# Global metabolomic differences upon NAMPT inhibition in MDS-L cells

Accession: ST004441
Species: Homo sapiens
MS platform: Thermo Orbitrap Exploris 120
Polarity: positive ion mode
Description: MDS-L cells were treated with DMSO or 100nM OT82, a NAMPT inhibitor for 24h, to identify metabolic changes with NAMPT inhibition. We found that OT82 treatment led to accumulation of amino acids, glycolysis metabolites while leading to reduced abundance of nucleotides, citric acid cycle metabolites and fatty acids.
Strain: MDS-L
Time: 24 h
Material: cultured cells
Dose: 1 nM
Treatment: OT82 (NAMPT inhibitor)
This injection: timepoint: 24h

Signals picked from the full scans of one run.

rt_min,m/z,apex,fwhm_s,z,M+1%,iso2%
4.24,130.979,4.1e4,4,-,-,-
4.24,111.985,3.7e4,6,-,-,-
4.24,138.055,3.2e4,2,-,-,-
4.24,149.988,2.2e5,3,-,-,-
4.24,112.021,7.9e4,5,-,-,-
4.24,96.011,7.7e4,2,-,-,-
4.24,87.505,5.8e4,6,-,-,-
4.24,143.963,5.6e4,8,-,-,-
4.24,179.064,4.9e4,2,-,-,-
4.24,209.013,4.3e4,1,-,-,-
4.24,348.071,4.2e4,2,-,-,-
4.24,277.965,3.8e4,2,-,-,-
4.24,98.490,2.9e4,1,-,-,-
4.25,133.975,1.4e5,2,-,-,-
4.25,190.993,6.4e4,10,-,-,-
4.25,84.960,3.6e4,3,-,-,-
4.25,143.959,1.4e5,2,-,-,-
4.25,214.004,6.6e4,5,-,-,-
4.25,98.525,6.0e4,11,-,-,-
4.25,224.465,5.5e4,1,-,-,-
4.26,112.520,2.3e5,8,-,-,-
4.26,101.011,9.9e4,2,-,-,-
4.26,102.553,6.0e4,1,-,-,-
4.26,195.102,5.8e4,5,-,-,-
4.26,109.970,4.6e4,2,-,-,-
4.26,83.086,4.2e4,3,-,-,-
4.26,201.976,4.0e4,2,-,-,-
4.26,175.492,5.9e4,5,-,-,-
4.26,110.009,5.0e4,2,-,-,-
4.26,213.983,4.4e4,2,-,-,-
4.26,98.488,3.8e4,11,-,-,-
4.27,67.996,8.4e4,3,-,-,-
4.27,170.961,6.6e4,10,-,-,-
4.27,301.975,5.3e4,4,-,-,-
4.27,190.979,4.6e4,4,-,-,-
4.27,238.928,4.4e4,5,-,-,-
4.27,72.937,9.5e4,3,-,-,-
4.27,170.488,8.6e4,4,-,-,-
4.27,144.938,8.5e4,6,-,-,-
4.27,249.957,7.2e4,2,-,-,-
